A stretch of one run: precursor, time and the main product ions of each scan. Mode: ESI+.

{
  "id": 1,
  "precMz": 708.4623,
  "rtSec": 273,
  "mz": [159.004, 194.035, 231.093, 238.934, 250.174, 257.715, 284.148, 312.156, 364.094, 403.193, 404.794, 410.948, 420.281, 421.295, 424.788, 461.299, 471.849, 480.304, 507.361, 519.415, 553.336, 646.429],
  "rel_int": [355, 333, 333, 392, 311, 326, 326, 311, 348, 355, 370, 400, 999, 452, 326, 341, 437, 481, 311, 326, 370, 370]
}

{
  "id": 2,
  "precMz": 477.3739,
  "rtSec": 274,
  "mz": [134.839, 158.961, 162.136, 174.987, 187.795, 198.911, 250.175, 251.129, 251.178, 252.185, 252.881, 253.106, 253.128, 264.170, 268.882, 329.165, 371.061, 386.916, 395.842, 411.719, 423.112, 475.344],
  "rel_int": [151, 106, 130, 106, 165, 130, 999, 151, 183, 145, 124, 127, 118, 106, 109, 133, 195, 118, 127, 142, 118, 139]
}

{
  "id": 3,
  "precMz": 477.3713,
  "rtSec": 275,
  "mz": [118.084, 123.976, 127.134, 136.076, 149.012, 159.934, 182.087, 187.956, 249.000, 249.116, 250.177, 251.117, 251.180, 267.087, 303.867, 321.398, 323.084, 327.129, 340.077, 341.230, 369.006, 410.835],
  "rel_int": [67, 106, 66, 73, 77, 82, 91, 75, 87, 66, 999, 84, 151, 73, 66, 91, 80, 87, 78, 67, 69, 69]
}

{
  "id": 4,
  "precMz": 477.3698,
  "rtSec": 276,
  "mz": [60.049, 173.217, 177.200, 186.929, 201.935, 212.184, 215.128, 225.055, 229.016, 249.085, 249.116, 249.144, 250.175, 251.017, 251.126, 251.180, 316.202, 325.252, 349.192, 359.253, 404.174, 474.780],
  "rel_int": [91, 116, 76, 85, 80, 80, 91, 78, 91, 70, 110, 78, 999, 68, 83, 389, 74, 68, 82, 93, 66, 64]
}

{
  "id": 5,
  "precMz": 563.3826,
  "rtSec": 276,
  "mz": [53.009, 183.964, 190.923, 213.165, 331.202, 337.110, 338.251, 338.936, 342.238, 348.166, 353.228, 375.260, 377.368, 381.929, 397.142, 474.854, 476.738, 477.447, 493.231, 529.877, 549.234, 560.533],
  "rel_int": [666, 586, 533, 480, 493, 999, 466, 493, 586, 653, 599, 573, 506, 533, 493, 799, 559, 586, 573, 506, 493, 799]
}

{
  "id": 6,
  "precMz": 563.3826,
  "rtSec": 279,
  "mz": [180.937, 229.843, 250.169, 291.822, 301.907, 315.163, 337.089, 353.876, 355.761, 378.181, 397.131, 428.782, 430.812, 432.814, 446.279, 454.944, 457.942, 487.991, 504.792, 505.785, 552.963, 563.377],
  "rel_int": [27, 28, 25, 22, 28, 24, 22, 29, 30, 36, 34, 32, 25, 28, 23, 23, 25, 31, 28, 30, 26, 999]
}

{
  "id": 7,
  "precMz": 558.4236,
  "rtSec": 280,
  "mz": [87.897, 95.088, 104.069, 116.967, 129.067, 152.952, 153.975, 208.039, 229.858, 269.039, 281.902, 303.972, 331.206, 340.301, 352.873, 356.907, 364.167, 389.949, 430.862, 498.951, 510.343, 546.356],
  "rel_int": [680, 850, 595, 659, 893, 914, 701, 935, 935, 659, 829, 999, 531, 978, 765, 638, 446, 680, 957, 850, 893, 489]
}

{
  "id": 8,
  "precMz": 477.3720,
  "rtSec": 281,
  "mz": [139.079, 152.880, 171.091, 202.909, 214.916, 249.048, 249.158, 250.178, 251.179, 252.187, 254.140, 254.191, 256.108, 264.200, 302.842, 325.817, 348.821, 366.793, 373.251, 429.264, 429.293, 475.289],
  "rel_int": [106, 88, 148, 103, 121, 106, 93, 999, 98, 128, 146, 86, 98, 96, 91, 98, 116, 88, 103, 111, 101, 121]
}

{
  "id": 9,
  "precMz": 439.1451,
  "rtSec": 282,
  "mz": [82.031, 119.075, 153.920, 160.085, 160.135, 187.097, 188.101, 202.960, 214.137, 222.999, 225.919, 241.990, 246.932, 262.089, 280.057, 280.113, 294.060, 297.123, 312.962, 332.851, 341.157, 352.959],
  "rel_int": [452, 431, 400, 484, 494, 999, 400, 452, 431, 400, 673, 494, 431, 558, 431, 526, 400, 515, 442, 494, 421, 463]
}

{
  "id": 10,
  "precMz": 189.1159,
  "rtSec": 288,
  "mz": [49.051, 53.930, 73.073, 83.072, 87.964, 103.957, 104.050, 106.039, 114.995, 117.059, 118.066, 120.083, 125.919, 131.062, 142.045, 145.074, 146.076, 150.950, 153.001, 172.111, 174.088, 174.119],
  "rel_int": [155, 158, 158, 175, 144, 158, 158, 175, 165, 148, 357, 158, 148, 189, 172, 999, 374, 148, 189, 155, 148, 155]
}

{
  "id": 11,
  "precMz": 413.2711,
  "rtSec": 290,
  "mz": [65.930, 106.070, 114.038, 122.100, 158.978, 159.969, 160.975, 165.999, 174.056, 174.075, 188.077, 201.048, 209.114, 231.106, 255.096, 262.118, 271.054, 277.853, 305.048, 318.884, 383.222, 411.413],
  "rel_int": [293, 309, 349, 325, 999, 285, 293, 373, 333, 325, 325, 333, 349, 396, 293, 373, 396, 341, 444, 325, 301, 412]
}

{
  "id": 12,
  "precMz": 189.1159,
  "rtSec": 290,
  "mz": [89.039, 100.957, 104.049, 105.029, 105.056, 105.953, 110.967, 118.066, 118.933, 120.080, 122.042, 128.064, 129.049, 131.059, 132.066, 133.079, 145.075, 146.071, 146.092, 153.055, 157.097, 160.084],
  "rel_int": [124, 124, 361, 141, 178, 121, 152, 178, 138, 130, 161, 158, 119, 344, 127, 265, 999, 164, 183, 158, 147, 121]
}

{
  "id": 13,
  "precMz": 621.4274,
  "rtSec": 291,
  "mz": [89.095, 128.963, 183.934, 250.176, 268.889, 278.988, 329.195, 342.206, 366.175, 371.837, 407.152, 408.390, 417.820, 429.037, 436.839, 447.301, 471.193, 479.973, 513.306, 532.699, 582.649, 608.488],
  "rel_int": [892, 856, 714, 820, 785, 999, 785, 839, 874, 660, 874, 714, 731, 606, 606, 624, 803, 749, 945, 696, 731, 642]
}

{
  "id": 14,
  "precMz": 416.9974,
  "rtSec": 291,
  "mz": [50.067, 74.930, 91.891, 93.072, 106.068, 122.844, 122.998, 124.006, 136.988, 145.090, 148.068, 158.976, 159.978, 160.973, 162.970, 164.109, 175.100, 187.902, 189.153, 190.893, 227.016, 314.199],
  "rel_int": [75, 90, 90, 83, 70, 80, 130, 129, 77, 70, 85, 999, 93, 649, 130, 80, 73, 70, 75, 75, 93, 72]
}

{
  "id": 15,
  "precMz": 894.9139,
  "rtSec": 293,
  "mz": [160.975, 168.076, 173.983, 191.037, 203.040, 271.992, 284.977, 286.994, 318.955, 379.021, 381.018, 478.912, 480.911, 481.919, 494.922, 495.925, 496.921, 497.918, 498.922, 500.929, 664.820, 892.905],
  "rel_int": [310, 221, 181, 201, 409, 181, 250, 175, 247, 448, 284, 521, 359, 237, 429, 290, 999, 415, 729, 518, 188, 333]
}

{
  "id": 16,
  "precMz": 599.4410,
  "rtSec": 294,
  "mz": [117.092, 147.137, 158.976, 159.974, 160.973, 161.970, 162.972, 175.134, 200.949, 227.014, 254.907, 353.381, 359.921, 414.992, 415.989, 416.992, 417.987, 418.978, 425.827, 477.799, 479.924, 512.520],
  "rel_int": [116, 113, 999, 110, 198, 130, 127, 104, 124, 99, 113, 110, 102, 147, 116, 102, 147, 237, 121, 116, 124, 133]
}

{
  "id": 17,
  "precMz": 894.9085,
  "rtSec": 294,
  "mz": [161.979, 205.049, 282.965, 285.979, 318.947, 379.015, 380.021, 476.919, 478.912, 479.908, 480.912, 481.909, 482.903, 494.925, 495.929, 496.922, 497.929, 498.920, 499.918, 500.925, 891.939, 892.882],
  "rel_int": [240, 246, 252, 252, 255, 255, 208, 331, 999, 268, 885, 300, 366, 716, 217, 901, 252, 986, 315, 205, 211, 375]
}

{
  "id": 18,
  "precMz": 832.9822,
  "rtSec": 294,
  "mz": [126.005, 138.834, 140.818, 158.977, 159.981, 160.974, 161.980, 162.971, 227.011, 229.011, 391.876, 414.991, 415.993, 416.837, 416.931, 416.989, 417.304, 417.989, 418.988, 419.986, 420.983, 421.988],
  "rel_int": [21, 24, 21, 776, 86, 619, 53, 82, 40, 43, 21, 615, 151, 21, 25, 999, 23, 210, 513, 76, 88, 23]
}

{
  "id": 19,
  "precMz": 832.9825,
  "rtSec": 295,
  "mz": [118.015, 158.977, 159.978, 160.973, 161.974, 162.970, 162.992, 175.226, 175.907, 187.179, 227.012, 228.024, 229.009, 392.412, 414.994, 415.997, 416.989, 417.993, 418.986, 419.989, 420.987, 421.989],
  "rel_int": [24, 646, 61, 345, 42, 161, 25, 25, 30, 28, 101, 24, 41, 26, 555, 219, 999, 210, 398, 105, 123, 28]
}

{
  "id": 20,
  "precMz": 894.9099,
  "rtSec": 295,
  "mz": [161.985, 168.068, 191.038, 203.037, 205.046, 284.965, 318.945, 379.001, 381.011, 476.914, 477.921, 478.915, 479.910, 480.909, 482.911, 494.927, 496.920, 497.918, 498.913, 499.922, 500.919, 892.902],
  "rel_int": [238, 279, 148, 181, 181, 246, 150, 153, 279, 255, 301, 999, 273, 744, 222, 556, 748, 268, 922, 366, 244, 349]
}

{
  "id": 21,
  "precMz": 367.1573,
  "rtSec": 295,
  "mz": [73.921, 74.093, 120.076, 134.084, 146.066, 147.074, 149.068, 150.117, 161.099, 169.066, 174.106, 175.097, 176.097, 187.149, 189.112, 189.142, 189.797, 190.121, 191.125, 201.101, 247.069, 302.875],
  "rel_int": [73, 97, 75, 81, 79, 81, 103, 87, 71, 64, 65, 218, 89, 64, 145, 68, 62, 999, 67, 73, 64, 60]
}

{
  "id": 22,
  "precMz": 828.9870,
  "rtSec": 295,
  "mz": [68.036, 111.139, 131.899, 158.800, 158.976, 159.977, 160.973, 161.977, 162.974, 227.012, 229.004, 293.309, 370.360, 414.994, 415.138, 415.414, 415.998, 416.990, 417.990, 418.985, 535.762, 654.188],
  "rel_int": [39, 39, 35, 39, 768, 58, 277, 37, 59, 165, 67, 41, 44, 999, 57, 40, 236, 613, 167, 118, 45, 41]
}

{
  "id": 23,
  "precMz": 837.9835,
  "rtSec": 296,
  "mz": [128.942, 158.978, 160.973, 162.969, 164.109, 227.022, 229.017, 231.017, 242.997, 272.237, 314.174, 343.403, 378.273, 414.989, 416.989, 417.905, 417.991, 418.987, 419.987, 420.978, 542.389, 665.795],
  "rel_int": [137, 552, 648, 305, 129, 134, 121, 134, 142, 129, 139, 145, 121, 356, 707, 134, 351, 999, 351, 445, 131, 118]
}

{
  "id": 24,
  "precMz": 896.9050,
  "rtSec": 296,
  "mz": [160.973, 168.067, 173.979, 203.038, 205.039, 282.969, 320.943, 379.011, 381.013, 382.015, 476.918, 478.910, 479.914, 480.906, 481.909, 494.923, 496.920, 497.925, 498.916, 499.912, 500.915, 894.893],
  "rel_int": [134, 541, 146, 284, 159, 164, 131, 181, 319, 134, 202, 606, 178, 589, 191, 237, 999, 302, 863, 144, 178, 181]
}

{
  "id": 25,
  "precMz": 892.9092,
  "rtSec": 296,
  "mz": [107.970, 163.980, 171.977, 203.038, 205.053, 282.970, 379.012, 380.018, 424.797, 469.250, 476.916, 477.912, 478.912, 480.912, 482.891, 494.929, 495.925, 496.921, 497.914, 498.920, 500.907, 890.909],
  "rel_int": [169, 178, 205, 263, 296, 226, 208, 241, 166, 175, 293, 441, 595, 308, 359, 682, 329, 999, 211, 516, 169, 272]
}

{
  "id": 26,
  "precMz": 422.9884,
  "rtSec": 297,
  "mz": [44.935, 59.058, 59.938, 65.970, 104.868, 124.997, 135.003, 136.906, 158.977, 159.984, 160.974, 161.977, 162.969, 163.974, 174.140, 199.142, 206.958, 221.030, 231.063, 280.303, 335.197, 420.961],
  "rel_int": [52, 59, 54, 88, 53, 128, 52, 49, 146, 73, 999, 202, 694, 103, 58, 52, 59, 57, 55, 50, 54, 49]
}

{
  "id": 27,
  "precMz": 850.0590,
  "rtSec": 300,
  "mz": [70.950, 136.055, 213.133, 261.020, 305.876, 310.060, 312.156, 337.089, 360.972, 369.993, 396.952, 405.083, 447.840, 543.767, 583.976, 614.996, 650.986, 675.986, 693.990, 707.969, 808.002, 808.744],
  "rel_int": [389, 477, 644, 400, 400, 488, 389, 400, 477, 688, 400, 566, 500, 433, 433, 511, 433, 400, 455, 488, 999, 389]
}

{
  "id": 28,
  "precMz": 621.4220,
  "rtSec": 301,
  "mz": [123.116, 221.925, 236.159, 265.960, 283.126, 287.807, 298.885, 301.147, 329.116, 332.192, 338.055, 393.143, 415.208, 429.417, 441.160, 448.531, 455.407, 572.910, 575.094, 589.772, 619.409, 621.416],
  "rel_int": [151, 161, 206, 216, 186, 171, 171, 171, 201, 166, 186, 161, 226, 221, 256, 156, 231, 211, 166, 166, 889, 999]
}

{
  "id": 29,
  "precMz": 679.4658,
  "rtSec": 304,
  "mz": [107.966, 256.044, 280.240, 329.108, 336.742, 338.838, 360.900, 372.943, 437.176, 438.222, 446.901, 462.793, 478.231, 480.842, 508.326, 511.409, 519.960, 537.705, 584.202, 612.279, 633.785, 679.462],
  "rel_int": [101, 119, 103, 94, 133, 92, 119, 92, 113, 115, 106, 99, 94, 94, 110, 135, 131, 117, 103, 117, 119, 999]
}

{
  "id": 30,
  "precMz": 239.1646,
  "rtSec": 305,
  "mz": [86.087, 96.088, 116.889, 128.065, 128.983, 134.941, 158.094, 171.104, 181.127],
  "rel_int": [443, 144, 371, 350, 227, 433, 288, 999, 628]
}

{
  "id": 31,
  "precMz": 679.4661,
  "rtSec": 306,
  "mz": [203.942, 212.788, 217.001, 283.203, 329.198, 380.864, 415.739, 430.832, 434.384, 441.816, 446.085, 453.158, 463.795, 475.483, 486.334, 517.240, 539.824, 572.284, 663.507, 663.712, 675.092, 679.458],
  "rel_int": [36, 37, 33, 36, 52, 42, 30, 32, 30, 30, 42, 30, 28, 30, 32, 32, 33, 28, 42, 29, 37, 999]
}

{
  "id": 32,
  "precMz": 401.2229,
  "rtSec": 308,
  "mz": [130.052, 131.080, 132.983, 145.075, 148.068, 171.034, 171.941, 174.098, 175.098, 187.923, 189.112, 190.121, 191.132, 227.876, 228.083, 243.096, 252.141, 256.834, 272.116, 293.190, 301.161, 379.176],
  "rel_int": [583, 386, 455, 415, 386, 406, 425, 435, 712, 366, 999, 435, 415, 504, 435, 594, 425, 475, 366, 366, 702, 396]
}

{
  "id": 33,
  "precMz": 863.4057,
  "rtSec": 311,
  "mz": [166.155, 173.156, 240.111, 280.839, 290.053, 324.778, 341.142, 407.108, 419.950, 437.195, 437.371, 438.193, 439.199, 440.199, 442.219, 443.084, 443.193, 444.194, 445.199, 453.168, 454.165, 455.168],
  "rel_int": [36, 28, 28, 30, 30, 30, 33, 28, 27, 46, 32, 144, 120, 32, 30, 27, 999, 277, 52, 156, 59, 30]
}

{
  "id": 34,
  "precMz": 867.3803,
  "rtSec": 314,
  "mz": [204.110, 222.200, 251.853, 257.233, 316.804, 318.070, 372.121, 381.229, 394.920, 425.203, 439.226, 453.104, 453.164, 453.251, 454.166, 455.162, 455.215, 505.757, 559.139, 563.652, 573.699, 749.104],
  "rel_int": [132, 85, 96, 96, 82, 111, 80, 91, 85, 82, 135, 100, 999, 91, 530, 232, 87, 91, 78, 76, 74, 91]
}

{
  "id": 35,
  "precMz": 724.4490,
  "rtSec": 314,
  "mz": [79.026, 244.131, 262.188, 305.041, 305.166, 308.170, 310.232, 326.833, 365.135, 380.825, 387.942, 402.199, 405.828, 437.194, 438.025, 438.193, 453.154, 485.667, 513.070, 537.736, 678.136, 722.473],
  "rel_int": [117, 112, 99, 134, 117, 104, 109, 87, 114, 109, 104, 97, 107, 999, 124, 231, 87, 104, 104, 87, 94, 99]
}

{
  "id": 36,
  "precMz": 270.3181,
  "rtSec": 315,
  "mz": [110.979, 115.925, 128.961, 135.082, 148.119, 149.929, 155.068, 157.185, 158.094, 158.189, 161.936, 165.070, 176.113, 186.094, 187.046, 187.101, 198.137, 200.943, 209.019, 213.145, 234.952, 262.159],
  "rel_int": [310, 228, 247, 341, 291, 253, 221, 215, 215, 999, 278, 297, 259, 386, 259, 259, 335, 329, 304, 278, 297, 221]
}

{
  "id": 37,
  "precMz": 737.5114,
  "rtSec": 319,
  "mz": [277.919, 291.159, 330.873, 331.398, 332.192, 382.116, 437.197, 438.930, 440.094, 453.036, 482.069, 520.927, 538.822, 550.723, 607.070, 613.935, 618.693, 694.341, 735.349, 735.505, 735.802, 737.502],
  "rel_int": [71, 95, 75, 71, 83, 75, 73, 81, 83, 77, 81, 73, 73, 101, 91, 79, 75, 75, 103, 75, 107, 999]
}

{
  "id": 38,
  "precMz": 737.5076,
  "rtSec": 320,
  "mz": [158.966, 160.022, 170.977, 216.096, 219.170, 233.113, 247.198, 285.021, 374.837, 390.240, 432.834, 437.187, 439.220, 469.678, 483.827, 516.901, 603.437, 634.597, 649.895, 651.448, 690.727, 737.497],
  "rel_int": [46, 51, 44, 46, 69, 52, 51, 55, 44, 57, 70, 47, 49, 57, 75, 58, 49, 42, 44, 50, 53, 999]
}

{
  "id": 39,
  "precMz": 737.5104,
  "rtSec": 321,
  "mz": [63.026, 201.087, 244.828, 265.120, 302.907, 323.249, 383.994, 397.948, 432.391, 449.923, 493.789, 517.558, 532.112, 560.496, 575.838, 586.533, 588.361, 591.286, 656.594, 690.366, 692.365, 733.752],
  "rel_int": [809, 571, 507, 618, 507, 650, 856, 761, 571, 602, 523, 697, 999, 587, 555, 523, 555, 650, 507, 539, 729, 618]
}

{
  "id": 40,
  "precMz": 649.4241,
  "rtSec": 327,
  "mz": [118.067, 129.986, 185.013, 197.978, 275.172, 289.061, 309.003, 337.109, 415.747, 437.190, 472.814, 487.985, 497.711, 527.745, 527.841, 560.273, 561.343, 603.309, 603.429, 604.428, 613.042, 649.420],
  "rel_int": [192, 231, 177, 182, 231, 177, 207, 261, 246, 221, 256, 246, 182, 192, 192, 207, 202, 197, 280, 172, 226, 999]
}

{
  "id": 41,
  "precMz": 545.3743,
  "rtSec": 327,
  "mz": [153.052, 156.056, 195.905, 209.056, 210.174, 226.955, 236.290, 243.041, 289.944, 321.198, 329.241, 337.121, 341.819, 356.952, 423.801, 435.775, 445.148, 453.247, 453.989, 464.798, 488.482, 506.129],
  "rel_int": [600, 699, 799, 533, 550, 716, 716, 583, 550, 716, 749, 716, 550, 999, 749, 550, 566, 616, 633, 716, 583, 533]
}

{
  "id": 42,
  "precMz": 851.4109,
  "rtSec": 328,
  "mz": [131.904, 232.162, 245.130, 275.088, 287.135, 291.162, 304.124, 311.214, 328.967, 335.348, 348.003, 408.209, 422.172, 437.192, 438.191, 445.160, 457.102, 471.979, 537.422, 555.812, 803.722, 808.004],
  "rel_int": [96, 123, 100, 116, 98, 91, 100, 107, 98, 91, 96, 114, 116, 999, 335, 100, 94, 105, 119, 105, 103, 150]
}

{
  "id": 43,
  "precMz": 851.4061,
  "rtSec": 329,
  "mz": [135.077, 210.916, 248.915, 250.173, 265.026, 301.167, 323.174, 393.079, 437.191, 437.309, 438.192, 438.292, 440.190, 481.169, 516.168, 554.073, 623.415, 632.332, 686.434, 712.786, 808.003, 814.196],
  "rel_int": [96, 96, 142, 124, 88, 114, 88, 109, 999, 111, 194, 106, 101, 93, 114, 166, 109, 104, 114, 111, 380, 114]
}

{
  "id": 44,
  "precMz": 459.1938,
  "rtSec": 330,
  "mz": [169.030, 193.044, 197.016, 198.051, 199.049, 235.053, 256.133, 260.956, 270.085, 291.114, 305.132, 317.143, 318.159, 320.069, 321.063, 323.162, 335.146, 343.079, 391.152, 402.116, 402.216, 456.031],
  "rel_int": [375, 531, 406, 333, 291, 375, 437, 427, 437, 312, 406, 416, 458, 437, 448, 999, 458, 510, 427, 468, 510, 312]
}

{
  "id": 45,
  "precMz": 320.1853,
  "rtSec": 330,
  "mz": [106.980, 121.046, 133.079, 147.913, 183.006, 183.999, 184.050, 191.069, 193.019, 197.102, 205.001, 212.060, 221.046, 250.091, 262.053, 263.136, 270.045, 273.240, 275.033, 305.136, 317.138, 318.134],
  "rel_int": [471, 382, 398, 309, 390, 382, 341, 382, 333, 366, 398, 309, 398, 414, 325, 357, 390, 309, 479, 439, 999, 382]
}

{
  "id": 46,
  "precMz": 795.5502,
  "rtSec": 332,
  "mz": [216.916, 290.104, 334.004, 367.009, 379.234, 395.007, 405.171, 414.300, 462.347, 465.215, 478.801, 483.380, 495.303, 525.215, 529.814, 595.260, 654.423, 666.026, 761.401, 765.470, 781.033, 795.546],
  "rel_int": [155, 155, 208, 251, 251, 182, 160, 406, 182, 171, 144, 144, 155, 155, 203, 240, 235, 208, 347, 187, 214, 999]
}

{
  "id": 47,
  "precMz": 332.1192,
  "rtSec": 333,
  "mz": [53.015, 63.984, 91.054, 99.114, 111.860, 123.046, 124.045, 144.044, 146.098, 153.045, 154.014, 154.860, 156.014, 162.923, 167.044, 189.871, 212.068, 213.082, 264.090, 268.134, 270.189, 296.322],
  "rel_int": [430, 491, 464, 377, 394, 473, 412, 377, 394, 394, 999, 430, 394, 473, 447, 412, 456, 394, 430, 438, 447, 342]
}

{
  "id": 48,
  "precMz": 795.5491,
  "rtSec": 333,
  "mz": [306.859, 308.926, 354.111, 355.123, 360.858, 390.299, 420.848, 445.278, 450.231, 498.733, 517.150, 607.457, 609.741, 619.084, 634.717, 635.655, 659.055, 707.382, 748.789, 750.539, 793.778, 795.539],
  "rel_int": [129, 124, 154, 124, 154, 133, 184, 137, 111, 129, 129, 227, 163, 137, 111, 171, 150, 214, 133, 150, 120, 999]
}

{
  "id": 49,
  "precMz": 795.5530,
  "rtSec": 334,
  "mz": [190.910, 232.751, 293.156, 327.860, 333.172, 344.851, 393.202, 402.803, 417.661, 422.168, 437.189, 444.871, 448.291, 485.470, 553.862, 576.765, 599.805, 600.078, 604.259, 657.773, 739.219, 749.340],
  "rel_int": [714, 678, 696, 767, 999, 767, 643, 696, 981, 910, 821, 732, 749, 749, 767, 625, 625, 607, 643, 625, 625, 607]
}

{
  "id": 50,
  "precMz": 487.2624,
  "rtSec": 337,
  "mz": [62.021, 69.917, 92.126, 133.080, 144.058, 144.853, 151.087, 160.084, 161.087, 161.982, 164.859, 187.097, 188.100, 228.923, 231.094, 252.009, 299.140, 314.856, 358.364, 375.824, 410.860, 449.164],
  "rel_int": [146, 192, 240, 146, 300, 240, 222, 169, 176, 146, 218, 999, 192, 180, 154, 192, 143, 207, 169, 150, 165, 154]
}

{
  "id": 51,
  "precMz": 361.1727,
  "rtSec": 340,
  "mz": [54.068, 65.028, 79.958, 102.094, 109.104, 133.074, 143.047, 145.074, 147.050, 159.100, 160.092, 188.117, 189.114, 190.119, 191.124, 198.093, 202.079, 250.129, 271.113, 299.151, 300.159, 313.152],
  "rel_int": [87, 91, 101, 145, 91, 171, 122, 155, 87, 111, 87, 89, 999, 211, 97, 95, 89, 89, 130, 161, 357, 93]
}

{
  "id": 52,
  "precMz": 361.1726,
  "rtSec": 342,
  "mz": [97.881, 133.059, 146.077, 159.089, 161.104, 167.021, 174.059, 175.103, 187.087, 189.111, 190.113, 216.183, 234.814, 251.885, 256.091, 273.082, 273.122, 277.053, 283.258, 285.142, 296.015, 301.165],
  "rel_int": [132, 167, 150, 188, 153, 164, 185, 198, 146, 999, 289, 160, 146, 139, 136, 164, 195, 174, 157, 160, 139, 143]
}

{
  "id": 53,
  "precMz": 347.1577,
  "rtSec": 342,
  "mz": [91.073, 108.974, 133.070, 146.073, 147.082, 160.085, 161.096, 162.093, 174.122, 175.094, 183.088, 185.086, 189.114, 190.125, 191.121, 192.060, 200.116, 216.096, 243.863, 248.899, 251.105, 282.135],
  "rel_int": [115, 134, 139, 136, 237, 126, 134, 128, 136, 232, 123, 120, 999, 494, 120, 139, 136, 126, 128, 164, 142, 158]
}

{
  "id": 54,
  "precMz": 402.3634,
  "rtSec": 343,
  "mz": [47.032, 109.098, 117.055, 121.145, 144.053, 174.895, 219.854, 223.026, 245.894, 252.094, 254.155, 283.260, 283.776, 284.269, 285.263, 290.144, 301.088, 310.232, 321.166, 332.144, 333.197, 368.731],
  "rel_int": [248, 198, 261, 171, 230, 103, 166, 144, 180, 126, 180, 999, 95, 518, 189, 166, 149, 144, 175, 112, 203, 95]
}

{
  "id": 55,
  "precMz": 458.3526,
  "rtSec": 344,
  "mz": [97.109, 102.057, 116.070, 117.072, 158.092, 158.119, 158.984, 172.136, 174.077, 175.082, 185.121, 228.213, 230.141, 230.177, 243.115, 286.203, 287.200, 319.101, 321.212, 334.896, 341.228, 342.259],
  "rel_int": [147, 218, 229, 138, 132, 199, 140, 153, 429, 138, 99, 140, 999, 110, 101, 326, 158, 106, 101, 117, 117, 451]
}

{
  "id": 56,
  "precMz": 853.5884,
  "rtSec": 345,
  "mz": [115.097, 128.947, 129.984, 219.978, 229.052, 265.963, 279.051, 357.162, 394.987, 413.069, 418.112, 540.676, 541.963, 563.959, 571.219, 590.704, 599.955, 625.832, 663.092, 738.011, 807.985, 853.580],
  "rel_int": [315, 351, 360, 324, 468, 405, 306, 306, 333, 351, 306, 306, 378, 432, 342, 333, 333, 315, 504, 288, 999, 702]
}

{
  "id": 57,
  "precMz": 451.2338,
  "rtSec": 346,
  "mz": [76.077, 115.035, 132.990, 159.026, 163.004, 191.884, 202.815, 226.913, 232.123, 246.038, 288.036, 351.240, 358.996, 363.270, 368.910, 370.931, 381.839, 391.215, 405.158, 423.179, 439.092, 451.233],
  "rel_int": [228, 239, 278, 250, 333, 239, 255, 377, 255, 239, 211, 216, 361, 211, 205, 216, 250, 283, 222, 228, 278, 999]
}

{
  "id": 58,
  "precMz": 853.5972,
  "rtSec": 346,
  "mz": [60.917, 129.991, 175.031, 215.067, 238.037, 325.162, 340.929, 361.316, 376.255, 418.230, 533.705, 534.289, 545.974, 567.414, 577.988, 591.730, 637.828, 713.093, 713.816, 784.702, 851.905, 853.595],
  "rel_int": [110, 245, 151, 159, 98, 175, 122, 143, 167, 188, 147, 147, 175, 151, 143, 110, 102, 122, 114, 155, 192, 999]
}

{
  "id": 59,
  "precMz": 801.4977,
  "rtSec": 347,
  "mz": [140.066, 215.844, 217.085, 257.143, 277.119, 315.159, 316.840, 375.195, 388.272, 452.768, 490.530, 506.738, 531.138, 541.726, 564.852, 581.102, 597.885, 611.141, 743.373, 760.318, 798.494, 801.492],
  "rel_int": [255, 170, 193, 134, 211, 197, 143, 233, 148, 152, 179, 179, 143, 130, 157, 175, 197, 170, 161, 166, 134, 999]
}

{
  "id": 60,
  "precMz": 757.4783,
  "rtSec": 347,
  "mz": [155.058, 186.081, 226.949, 227.134, 230.119, 232.089, 280.149, 306.910, 309.107, 333.978, 346.915, 370.107, 372.155, 393.935, 407.179, 479.248, 562.144, 591.850, 650.964, 660.786, 682.532, 757.475],
  "rel_int": [126, 112, 135, 167, 115, 147, 118, 162, 120, 132, 138, 112, 109, 118, 129, 141, 129, 129, 153, 112, 112, 999]
}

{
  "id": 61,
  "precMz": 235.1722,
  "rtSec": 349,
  "mz": [69.911, 87.016, 105.027, 106.072, 107.050, 107.092, 115.058, 119.086, 130.007, 133.084, 147.043, 149.065, 152.949, 163.072, 163.111, 166.997, 167.085, 168.965, 179.106, 180.106, 205.126, 212.117],
  "rel_int": [174, 221, 174, 166, 300, 203, 192, 177, 177, 170, 199, 188, 188, 243, 170, 166, 181, 199, 999, 195, 188, 199]
}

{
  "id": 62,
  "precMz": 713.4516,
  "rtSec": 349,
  "mz": [111.078, 117.091, 186.083, 221.003, 266.950, 271.161, 284.997, 305.142, 315.177, 325.223, 337.183, 355.967, 405.856, 407.183, 428.839, 452.476, 471.114, 507.302, 522.836, 559.548, 710.587, 713.446],
  "rel_int": [164, 148, 138, 129, 151, 125, 145, 161, 125, 148, 129, 132, 138, 257, 145, 161, 135, 157, 141, 154, 161, 999]
}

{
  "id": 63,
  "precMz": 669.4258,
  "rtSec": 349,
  "mz": [94.907, 133.001, 186.092, 215.086, 227.121, 273.138, 282.881, 284.188, 287.149, 331.173, 365.013, 390.420, 411.137, 419.230, 427.718, 435.221, 444.950, 477.194, 528.696, 557.293, 572.875, 669.417],
  "rel_int": [57, 56, 57, 58, 51, 81, 56, 51, 62, 62, 52, 57, 50, 52, 50, 53, 53, 58, 51, 67, 60, 999]
}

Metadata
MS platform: maXis
Dose: 10 µM
Run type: standard
Extract: methanol
Project: NIH Pharmacologically Active Library
